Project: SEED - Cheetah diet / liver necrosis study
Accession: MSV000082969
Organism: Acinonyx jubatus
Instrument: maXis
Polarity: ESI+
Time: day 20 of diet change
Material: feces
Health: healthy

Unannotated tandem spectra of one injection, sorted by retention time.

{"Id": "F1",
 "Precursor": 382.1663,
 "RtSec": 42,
 "mz": [84.961, 129.104, 138.023, 156.034, 172.007, 174.044, 184.029, 185.031, 192.054, 202.040, 203.042, 220.050, 283.096, 301.107],
 "RelativeIntensity": [7, 5, 5, 14, 5, 10, 100, 6, 5, 90, 10, 45, 16, 7]}

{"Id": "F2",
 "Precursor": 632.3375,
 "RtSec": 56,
 "mz": [86.098, 112.086, 116.071, 155.116, 158.093, 169.060, 173.132, 175.119, 187.070, 201.123, 258.105, 288.201, 309.118, 327.130, 358.207, 412.228, 430.241, 441.219, 503.289, 614.338, 615.318, 632.336],
 "RelativeIntensity": [2, 2, 2, 3, 4, 2, 4, 13, 4, 4, 5, 2, 5, 7, 4, 3, 3, 3, 3, 3, 3, 100]}

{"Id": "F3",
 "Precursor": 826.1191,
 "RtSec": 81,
 "mz": [146.061, 188.071, 189.074, 205.098, 206.103, 249.063, 622.029, 623.034, 624.043],
 "RelativeIntensity": [4, 42, 5, 17, 2, 3, 100, 14, 3]}

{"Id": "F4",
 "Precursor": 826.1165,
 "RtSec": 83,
 "mz": [188.072, 189.075, 205.099, 206.103, 249.059, 540.011, 622.030, 623.034, 624.030, 739.109],
 "RelativeIntensity": [38, 4, 16, 2, 4, 2, 100, 15, 2, 2]}

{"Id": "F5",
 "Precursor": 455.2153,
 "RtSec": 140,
 "mz": [116.072, 149.071, 155.081, 161.072, 166.050, 167.079, 171.112, 173.094, 195.077, 196.080, 215.140, 223.072, 224.075, 232.146, 294.147, 295.148, 322.142],
 "RelativeIntensity": [9, 2, 3, 6, 2, 2, 3, 2, 61, 5, 3, 100, 13, 3, 9, 4, 6]}

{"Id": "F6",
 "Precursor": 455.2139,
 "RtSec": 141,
 "mz": [70.066, 116.071, 122.059, 127.086, 129.103, 133.075, 136.076, 138.055, 149.073, 161.073, 166.049, 167.083, 179.081, 195.077, 196.080, 213.086, 223.072, 224.074, 225.075, 232.146, 294.145, 322.137],
 "RelativeIntensity": [3, 13, 4, 2, 3, 2, 3, 3, 2, 4, 5, 3, 3, 100, 11, 5, 100, 14, 3, 3, 12, 4]}

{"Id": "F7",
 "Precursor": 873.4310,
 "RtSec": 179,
 "mz": [169.097, 186.089, 304.115, 345.213, 354.177, 401.169, 453.247, 469.202, 472.203, 529.224, 546.251, 570.327, 571.329, 639.273, 640.267, 657.283, 658.290, 685.354, 738.343, 756.353, 757.358, 873.432],
 "RelativeIntensity": [9, 13, 9, 10, 38, 14, 22, 11, 18, 14, 11, 61, 20, 16, 12, 72, 25, 10, 8, 68, 22, 100]}

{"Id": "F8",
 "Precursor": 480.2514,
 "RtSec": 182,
 "mz": [86.097, 130.087, 132.079, 147.114, 157.098, 159.093, 167.082, 173.129, 174.133, 184.110, 185.095, 201.125, 212.104, 229.130, 243.109, 299.136, 316.162, 333.193, 336.678, 340.162, 427.194, 444.226],
 "RelativeIntensity": [14, 5, 5, 6, 9, 9, 6, 100, 12, 5, 6, 16, 15, 5, 5, 5, 7, 6, 5, 9, 4, 4]}

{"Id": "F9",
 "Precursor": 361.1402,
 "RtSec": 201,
 "mz": [72.082, 110.073, 120.082, 121.086, 136.076, 155.086, 160.079, 162.130, 170.062, 199.118, 200.144, 217.155, 219.152, 220.029, 256.049, 273.125, 301.118, 343.095],
 "RelativeIntensity": [11, 5, 100, 9, 7, 5, 5, 5, 10, 5, 5, 7, 19, 9, 7, 8, 8, 5]}

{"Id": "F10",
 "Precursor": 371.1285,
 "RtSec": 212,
 "mz": [106.066, 148.076, 149.079, 166.087, 167.090, 168.092, 200.040, 228.032, 273.162],
 "RelativeIntensity": [3, 34, 3, 100, 10, 2, 3, 7, 4]}

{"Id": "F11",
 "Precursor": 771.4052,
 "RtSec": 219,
 "mz": [175.118, 180.103, 182.081, 195.041, 201.101, 212.067, 229.094, 244.092, 288.203, 323.103, 340.119, 357.153, 358.140, 359.160, 368.128, 455.150, 472.178, 484.321, 564.345, 581.375, 582.382, 728.444],
 "RelativeIntensity": [16, 13, 13, 13, 13, 23, 46, 13, 15, 12, 12, 16, 12, 15, 12, 21, 26, 13, 12, 100, 39, 27]}

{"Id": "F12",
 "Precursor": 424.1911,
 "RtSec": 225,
 "mz": [70.067, 119.051, 120.080, 124.076, 130.069, 145.105, 162.091, 171.116, 175.115, 179.096, 180.049, 180.102, 181.105, 183.110, 195.117, 208.097, 272.090, 302.148, 303.169, 359.128, 369.245, 424.185],
 "RelativeIntensity": [4, 3, 5, 19, 3, 3, 3, 3, 3, 3, 3, 100, 12, 3, 3, 7, 3, 3, 14, 5, 3, 3]}

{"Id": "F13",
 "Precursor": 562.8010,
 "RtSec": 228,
 "mz": [70.066, 127.051, 155.045, 169.135, 172.072, 183.150, 186.123, 199.071, 211.146, 214.119, 215.140, 216.143, 217.083, 241.093, 259.105, 370.136, 371.124, 388.148, 442.194, 487.214],
 "RelativeIntensity": [11, 3, 3, 3, 8, 7, 4, 2, 2, 8, 100, 15, 4, 4, 5, 4, 3, 3, 2, 3]}

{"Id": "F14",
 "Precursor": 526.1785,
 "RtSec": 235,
 "mz": [214.953, 369.176, 387.187, 401.099, 405.198, 406.199, 423.207, 443.142, 467.138, 485.152, 486.156, 487.152, 503.163, 504.167, 505.166, 521.173],
 "RelativeIntensity": [2, 3, 10, 2, 8, 2, 6, 2, 3, 52, 13, 7, 100, 23, 10, 6]}

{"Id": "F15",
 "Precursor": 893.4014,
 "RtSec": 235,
 "mz": [215.144, 271.207, 272.208, 289.216, 295.209, 302.112, 313.215, 331.228, 332.232, 333.226, 349.239, 350.241, 358.164, 371.213, 372.222, 506.228, 544.057, 600.319, 891.448],
 "RelativeIntensity": [4, 19, 7, 3, 4, 3, 11, 100, 26, 2, 32, 6, 2, 5, 3, 3, 4, 4, 3]}

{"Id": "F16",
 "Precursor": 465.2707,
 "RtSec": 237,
 "mz": [170.092, 212.131, 241.129, 271.143, 283.144, 285.161, 286.161, 343.167, 344.173, 345.175, 465.272],
 "RelativeIntensity": [5, 2, 7, 5, 2, 14, 2, 20, 100, 15, 8]}

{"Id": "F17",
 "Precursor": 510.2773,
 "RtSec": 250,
 "mz": [124.076, 166.087, 167.089, 180.103, 181.106, 253.117, 265.117, 303.170, 304.171, 326.172, 352.187, 379.197, 415.218, 416.221, 427.219, 428.224, 439.220, 461.156, 487.159],
 "RelativeIntensity": [10, 26, 3, 100, 12, 4, 3, 16, 3, 3, 4, 3, 22, 5, 23, 6, 3, 2, 2]}

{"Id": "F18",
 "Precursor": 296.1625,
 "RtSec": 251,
 "mz": [81.057, 96.082, 106.066, 110.060, 124.076, 125.082, 126.090, 136.077, 164.071, 180.102, 211.124, 212.130, 225.139, 226.145, 265.135, 269.130, 270.136, 271.147, 282.137, 283.144, 285.159, 286.164],
 "RelativeIntensity": [6, 18, 12, 41, 100, 48, 6, 26, 40, 10, 31, 15, 21, 6, 7, 14, 14, 12, 10, 15, 56, 9]}

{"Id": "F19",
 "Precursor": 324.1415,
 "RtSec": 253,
 "mz": [96.081, 109.104, 110.061, 124.075, 125.084, 126.091, 127.093, 182.048, 191.059, 222.046, 239.091, 309.090, 311.140, 321.094],
 "RelativeIntensity": [14, 8, 37, 82, 100, 66, 9, 8, 8, 8, 9, 11, 9, 7]}

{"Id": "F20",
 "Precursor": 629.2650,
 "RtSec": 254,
 "mz": [180.102, 343.166, 344.170, 365.147, 381.114, 382.120, 383.126, 399.125, 400.132, 401.136, 466.234, 480.213, 505.193, 506.196, 507.201, 508.192, 524.201, 591.318, 592.324, 593.329, 622.023, 629.264],
 "RelativeIntensity": [7, 94, 19, 7, 56, 14, 13, 59, 22, 17, 8, 7, 21, 79, 29, 9, 19, 46, 14, 10, 9, 100]}

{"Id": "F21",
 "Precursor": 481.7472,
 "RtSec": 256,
 "mz": [108.080, 138.094, 150.092, 166.086, 167.094, 168.103, 169.104, 180.102, 181.106, 212.108, 220.109, 233.101, 255.113, 264.109, 271.145, 303.171, 326.168, 334.142, 358.153, 358.187, 359.161, 361.136],
 "RelativeIntensity": [34, 11, 11, 65, 18, 72, 9, 100, 8, 8, 11, 9, 14, 18, 8, 15, 13, 8, 18, 13, 9, 9]}

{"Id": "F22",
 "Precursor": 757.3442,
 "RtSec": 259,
 "mz": [299.140, 348.209, 359.164, 392.196, 421.239, 464.219, 465.225, 466.232, 467.241, 468.245, 506.228, 509.191, 510.196, 589.303, 590.305, 591.313, 632.263, 633.267, 634.269, 754.384, 755.382, 757.340],
 "RelativeIntensity": [3, 4, 7, 5, 10, 60, 49, 56, 17, 4, 7, 100, 25, 71, 31, 8, 6, 11, 5, 5, 4, 11]}

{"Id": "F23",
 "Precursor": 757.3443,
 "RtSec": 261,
 "mz": [299.141, 348.207, 359.162, 392.199, 406.213, 421.238, 464.218, 465.224, 466.232, 467.236, 482.229, 509.193, 510.195, 511.199, 589.302, 590.305, 591.309, 632.260, 633.267, 634.269, 757.344],
 "RelativeIntensity": [2, 4, 5, 2, 2, 5, 40, 39, 47, 12, 3, 100, 30, 6, 49, 19, 6, 4, 8, 4, 7]}

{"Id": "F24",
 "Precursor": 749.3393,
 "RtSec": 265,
 "mz": [271.203, 313.209, 327.168, 331.227, 332.232, 349.240, 367.248, 386.223, 386.723, 389.229, 462.202, 463.212, 464.217, 569.341, 569.845, 570.345, 587.286, 588.291, 624.257, 625.263, 626.261, 749.337],
 "RelativeIntensity": [18, 14, 94, 100, 22, 28, 17, 59, 16, 64, 44, 45, 14, 49, 29, 16, 46, 21, 16, 21, 15, 27]}

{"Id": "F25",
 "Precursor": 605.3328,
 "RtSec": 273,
 "mz": [124.076, 148.006, 166.086, 180.103, 181.103, 182.080, 287.142, 299.139, 301.156, 303.170, 304.174, 317.147, 357.182, 358.187, 359.160, 480.245, 481.260, 482.237, 484.245, 486.263, 504.277, 605.331],
 "RelativeIntensity": [4, 3, 3, 100, 3, 4, 3, 3, 11, 51, 3, 5, 87, 18, 4, 8, 6, 3, 10, 5, 3, 10]}

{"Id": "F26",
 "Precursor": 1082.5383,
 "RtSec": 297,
 "mz": [126.056, 138.056, 144.066, 163.060, 168.067, 186.077, 187.081, 204.087, 205.091, 303.172, 357.280, 366.140, 375.287, 607.309],
 "RelativeIntensity": [11, 5, 4, 3, 4, 22, 2, 100, 11, 4, 9, 7, 3, 2]}

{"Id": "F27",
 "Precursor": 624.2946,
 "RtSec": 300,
 "mz": [148.077, 166.087, 208.043, 273.160, 289.138, 291.171, 301.102, 333.127, 373.122, 374.130, 375.137, 393.971, 455.989, 475.995, 477.990, 498.206, 499.209, 540.007, 558.017, 622.028],
 "RelativeIntensity": [9, 4, 3, 7, 5, 3, 5, 5, 2, 13, 6, 2, 2, 2, 5, 15, 4, 12, 4, 100]}

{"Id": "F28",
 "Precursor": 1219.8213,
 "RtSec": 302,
 "mz": [271.172, 335.238, 336.242, 353.249, 354.251, 355.260, 371.258, 372.263, 373.270, 389.269, 390.273, 391.277, 407.280, 408.284, 409.286, 429.260, 795.542, 813.549, 814.551, 815.554],
 "RelativeIntensity": [4, 9, 3, 64, 14, 2, 35, 9, 3, 91, 24, 3, 100, 25, 6, 3, 3, 13, 8, 3]}

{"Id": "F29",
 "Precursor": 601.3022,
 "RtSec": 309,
 "mz": [148.077, 166.086, 229.136, 271.147, 273.160, 289.156, 299.140, 331.169, 344.178, 346.191, 404.198, 418.213, 433.238, 434.241, 476.218, 477.224, 478.229, 479.236, 538.248, 539.257, 544.264, 601.302],
 "RelativeIntensity": [18, 43, 12, 14, 9, 54, 13, 10, 18, 19, 26, 23, 20, 10, 100, 90, 42, 12, 27, 17, 8, 29]}

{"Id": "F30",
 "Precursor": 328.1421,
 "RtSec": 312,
 "mz": [85.028, 144.104, 169.158, 202.097, 208.100, 209.109, 215.108, 222.044, 223.121, 227.114, 229.103, 232.114, 238.111, 239.115, 240.056, 245.118, 259.117, 268.120, 269.131, 271.191, 275.130, 298.130],
 "RelativeIntensity": [49, 10, 10, 9, 46, 9, 28, 18, 8, 8, 9, 16, 94, 15, 12, 24, 12, 100, 22, 6, 11, 81]}

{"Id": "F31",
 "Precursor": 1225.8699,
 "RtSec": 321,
 "mz": [355.264, 356.268, 357.271, 373.275, 374.278, 375.282, 391.285, 781.563, 799.572, 800.575, 817.582, 818.586, 819.589],
 "RelativeIntensity": [60, 15, 2, 100, 26, 4, 7, 2, 7, 4, 22, 12, 3]}

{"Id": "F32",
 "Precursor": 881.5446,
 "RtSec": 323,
 "mz": [245.152, 337.254, 339.268, 355.264, 356.267, 357.279, 358.283, 373.275, 374.279, 375.282, 391.282],
 "RelativeIntensity": [3, 4, 6, 100, 27, 54, 14, 63, 15, 3, 4]}

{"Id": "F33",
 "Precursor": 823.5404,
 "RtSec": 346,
 "mz": [309.261, 355.263, 373.274, 413.266, 429.238, 430.244, 431.247, 435.248, 436.254, 447.242, 449.258, 465.252, 466.255, 467.266, 624.368, 624.872, 625.377, 805.527, 806.528, 820.510, 821.524, 823.541],
 "RelativeIntensity": [8, 7, 11, 8, 22, 12, 18, 20, 6, 12, 19, 19, 7, 14, 7, 12, 7, 11, 7, 8, 100, 60]}

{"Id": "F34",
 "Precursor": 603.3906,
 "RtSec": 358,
 "mz": [113.026, 123.118, 137.096, 141.019, 151.076, 165.092, 166.094, 167.093, 175.076, 177.092, 179.107, 189.092, 191.106, 205.123, 218.093, 219.139, 291.089, 293.105, 371.293, 427.355, 428.364, 601.370],
 "RelativeIntensity": [3, 3, 3, 3, 27, 100, 11, 3, 10, 4, 8, 6, 9, 9, 3, 8, 3, 4, 3, 26, 13, 6]}

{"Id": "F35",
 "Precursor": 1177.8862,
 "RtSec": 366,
 "mz": [339.269, 340.273, 357.280, 358.283, 359.286, 375.290, 376.294, 393.301, 767.582, 768.586, 785.593, 786.597, 787.600],
 "RelativeIntensity": [13, 3, 100, 52, 7, 36, 10, 4, 6, 3, 28, 16, 4]}

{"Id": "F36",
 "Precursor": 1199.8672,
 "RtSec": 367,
 "mz": [413.268, 415.283, 416.287, 417.290, 433.294, 434.297, 807.575, 808.578, 809.581],
 "RelativeIntensity": [4, 100, 25, 4, 13, 3, 18, 9, 3]}

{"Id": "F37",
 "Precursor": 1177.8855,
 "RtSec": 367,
 "mz": [339.269, 340.272, 357.280, 358.283, 359.286, 375.290, 376.293, 393.300, 767.582, 768.585, 785.593, 786.596, 787.599],
 "RelativeIntensity": [11, 3, 100, 45, 6, 30, 8, 3, 4, 2, 23, 12, 3]}

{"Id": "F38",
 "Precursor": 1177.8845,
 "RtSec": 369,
 "mz": [339.270, 355.264, 357.280, 358.283, 359.285, 373.275, 375.290, 376.294, 393.302, 783.580, 785.593, 786.595],
 "RelativeIntensity": [6, 4, 100, 26, 3, 6, 16, 4, 2, 2, 9, 5]}

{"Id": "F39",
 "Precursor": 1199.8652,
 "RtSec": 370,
 "mz": [413.267, 414.270, 415.283, 416.287, 417.290, 433.294, 434.300, 805.555, 807.575, 808.577, 809.586],
 "RelativeIntensity": [83, 22, 100, 23, 5, 15, 3, 2, 15, 8, 2]}

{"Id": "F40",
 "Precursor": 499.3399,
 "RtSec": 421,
 "mz": [109.102, 397.242, 398.247, 415.251, 416.259, 417.258, 433.263, 434.265, 435.301, 451.274, 452.273, 453.295, 469.293, 497.361, 499.340],
 "RelativeIntensity": [1, 18, 4, 25, 4, 1, 40, 8, 1, 36, 9, 2, 1, 3, 100]}

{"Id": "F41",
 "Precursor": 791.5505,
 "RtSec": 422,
 "mz": [359.294, 365.328, 397.243, 398.244, 399.292, 399.328, 415.253, 416.257, 417.258, 433.263, 434.265, 435.273, 451.274, 452.277, 453.282, 469.287, 791.549],
 "RelativeIntensity": [7, 2, 9, 2, 4, 7, 49, 14, 2, 66, 19, 3, 100, 21, 5, 3, 60]}

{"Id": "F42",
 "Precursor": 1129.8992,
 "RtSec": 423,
 "mz": [149.134, 163.150, 169.123, 177.164, 195.139, 209.154, 223.170, 245.227, 249.186, 263.203, 277.219, 323.274, 341.285, 342.288, 359.296, 360.299, 361.301],
 "RelativeIntensity": [3, 3, 3, 3, 3, 3, 3, 3, 3, 2, 2, 6, 16, 3, 100, 29, 4]}

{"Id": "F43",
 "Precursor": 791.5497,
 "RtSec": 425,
 "mz": [397.248, 398.236, 415.254, 416.258, 433.264, 434.265, 451.275, 452.279, 453.274, 791.549],
 "RelativeIntensity": [4, 7, 54, 15, 55, 20, 100, 26, 6, 47]}

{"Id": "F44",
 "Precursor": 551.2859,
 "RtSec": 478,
 "mz": [199.133, 493.332, 494.345, 515.309, 516.312, 517.317],
 "RelativeIntensity": [8, 21, 7, 100, 29, 8]}

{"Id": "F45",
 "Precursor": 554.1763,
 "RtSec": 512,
 "mz": [149.045, 199.134, 207.032, 223.066, 224.067, 225.044, 226.045, 267.005, 268.992, 281.052, 285.010, 299.062, 300.063, 311.296, 355.071, 356.072, 357.066, 371.101, 373.093, 550.630, 551.635, 552.633],
 "RelativeIntensity": [5, 10, 10, 44, 11, 35, 8, 9, 5, 15, 29, 36, 5, 17, 57, 28, 12, 10, 5, 30, 100, 29]}

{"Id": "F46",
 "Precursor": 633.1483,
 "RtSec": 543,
 "mz": [73.047, 223.065, 224.068, 225.060, 227.041, 283.263, 286.014, 287.005, 299.061, 301.058, 311.291, 343.015, 355.069, 356.072, 357.068, 358.068, 359.036, 361.032, 373.101, 431.089, 631.570, 633.150],
 "RelativeIntensity": [2, 6, 3, 5, 2, 5, 2, 2, 3, 4, 2, 2, 7, 8, 15, 3, 2, 2, 4, 2, 3, 100]}

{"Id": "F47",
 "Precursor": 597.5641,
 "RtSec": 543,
 "mz": [103.058, 131.089, 221.092, 240.097, 269.001, 283.056, 283.259, 285.010, 286.017, 287.011, 299.062, 301.060, 310.315, 311.310, 313.294, 345.285, 346.287, 356.070, 357.067, 579.559, 580.558, 597.565],
 "RelativeIntensity": [3, 6, 3, 4, 3, 3, 3, 3, 5, 7, 4, 3, 3, 8, 3, 8, 4, 3, 4, 18, 6, 100]}

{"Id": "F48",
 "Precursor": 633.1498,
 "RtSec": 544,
 "mz": [223.063, 224.063, 225.053, 281.053, 283.264, 285.005, 287.010, 299.062, 300.064, 301.062, 311.295, 343.013, 355.067, 356.069, 357.070, 358.070, 361.028, 372.103, 373.098, 431.083, 631.571, 633.150],
 "RelativeIntensity": [5, 3, 5, 2, 6, 4, 6, 4, 3, 8, 4, 2, 8, 7, 14, 5, 3, 2, 2, 2, 3, 100]}

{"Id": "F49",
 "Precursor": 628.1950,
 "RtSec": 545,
 "mz": [73.047, 167.055, 223.064, 224.067, 225.045, 267.003, 281.053, 285.011, 286.010, 297.086, 299.061, 300.062, 341.022, 342.020, 355.070, 356.071, 357.068, 359.027, 360.029, 371.102, 372.101, 429.090],
 "RelativeIntensity": [11, 8, 64, 11, 25, 15, 18, 46, 9, 8, 45, 14, 9, 7, 100, 32, 21, 28, 12, 23, 9, 13]}

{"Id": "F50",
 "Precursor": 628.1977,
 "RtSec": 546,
 "mz": [73.048, 167.056, 207.030, 223.064, 224.066, 225.044, 266.997, 281.053, 282.053, 285.011, 286.011, 299.061, 300.065, 355.069, 356.072, 357.071, 358.072, 359.025, 360.031, 371.101, 372.104, 430.089],
 "RelativeIntensity": [14, 6, 7, 55, 11, 20, 14, 15, 6, 34, 10, 32, 15, 100, 23, 14, 5, 17, 13, 13, 9, 5]}

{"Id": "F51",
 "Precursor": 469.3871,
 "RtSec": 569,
 "mz": [469.293, 469.386],
 "RelativeIntensity": [5, 100]}

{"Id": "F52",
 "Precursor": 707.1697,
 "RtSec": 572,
 "mz": [73.047, 149.050, 223.061, 224.063, 225.060, 267.000, 281.052, 284.815, 285.009, 287.003, 299.060, 301.060, 355.070, 356.071, 357.071, 358.064, 359.029, 359.059, 361.029, 373.097, 431.086, 707.170],
 "RelativeIntensity": [2, 2, 3, 2, 3, 2, 2, 2, 2, 2, 2, 2, 4, 5, 11, 2, 2, 2, 5, 2, 3, 100]}

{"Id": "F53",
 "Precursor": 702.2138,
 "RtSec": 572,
 "mz": [73.048, 167.056, 223.064, 224.064, 225.044, 267.000, 281.052, 285.010, 297.085, 299.063, 300.065, 341.018, 355.071, 356.072, 357.069, 359.028, 360.030, 371.099, 372.102, 429.088, 430.090, 431.086],
 "RelativeIntensity": [7, 11, 38, 6, 16, 14, 15, 25, 7, 34, 8, 17, 100, 34, 24, 36, 9, 23, 11, 16, 6, 6]}

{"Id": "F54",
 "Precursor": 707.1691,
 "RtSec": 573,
 "mz": [149.044, 223.066, 224.065, 225.059, 268.991, 283.049, 285.011, 299.062, 300.062, 301.059, 341.017, 343.009, 355.069, 356.068, 357.069, 358.069, 359.028, 360.030, 361.023, 373.099, 431.086, 707.168],
 "RelativeIntensity": [1, 3, 3, 2, 1, 2, 2, 3, 2, 2, 1, 2, 5, 4, 9, 2, 2, 2, 2, 1, 1, 100]}

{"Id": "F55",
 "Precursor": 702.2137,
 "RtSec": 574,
 "mz": [149.047, 223.065, 224.064, 225.045, 267.000, 281.052, 285.010, 297.087, 299.063, 300.062, 301.064, 341.016, 355.070, 356.072, 357.069, 359.030, 360.029, 371.101, 372.102, 373.087, 429.092, 431.091],
 "RelativeIntensity": [7, 37, 7, 15, 10, 14, 24, 8, 36, 9, 7, 14, 100, 26, 23, 31, 8, 19, 7, 6, 23, 8]}

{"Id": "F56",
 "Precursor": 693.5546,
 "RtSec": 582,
 "mz": [190.901, 284.813, 310.283, 311.293, 326.304, 534.532, 552.535, 553.540],
 "RelativeIntensity": [12, 6, 5, 9, 6, 5, 100, 38]}

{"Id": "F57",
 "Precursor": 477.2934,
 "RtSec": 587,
 "mz": [80.949, 91.055, 121.012, 147.120, 171.018, 177.014, 253.042, 254.047, 271.057, 309.105, 310.111, 363.177, 365.168, 366.170, 405.190, 436.459, 461.273, 474.355],
 "RelativeIntensity": [8, 6, 7, 12, 6, 7, 100, 11, 9, 70, 19, 7, 23, 6, 5, 5, 8, 6]}

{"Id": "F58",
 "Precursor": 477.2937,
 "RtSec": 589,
 "mz": [80.949, 147.119, 251.047, 253.043, 254.048, 271.050, 309.106, 310.108, 327.122, 365.167, 461.264, 474.347],
 "RelativeIntensity": [8, 8, 6, 100, 20, 12, 46, 6, 4, 30, 7, 5]}

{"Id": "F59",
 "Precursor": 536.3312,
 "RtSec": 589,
 "mz": [253.042, 254.046, 271.054, 281.295, 282.280, 283.285, 299.306, 309.106, 310.103, 318.792, 327.109, 336.804, 365.168, 366.171, 383.177, 408.782, 421.232, 422.230, 426.800, 499.273, 500.272, 533.371],
 "RelativeIntensity": [31, 8, 7, 25, 100, 23, 18, 65, 10, 9, 10, 5, 48, 17, 5, 8, 12, 6, 4, 25, 5, 5]}

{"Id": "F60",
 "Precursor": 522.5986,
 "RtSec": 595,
 "mz": [190.901, 522.599],
 "RelativeIntensity": [11, 100]}
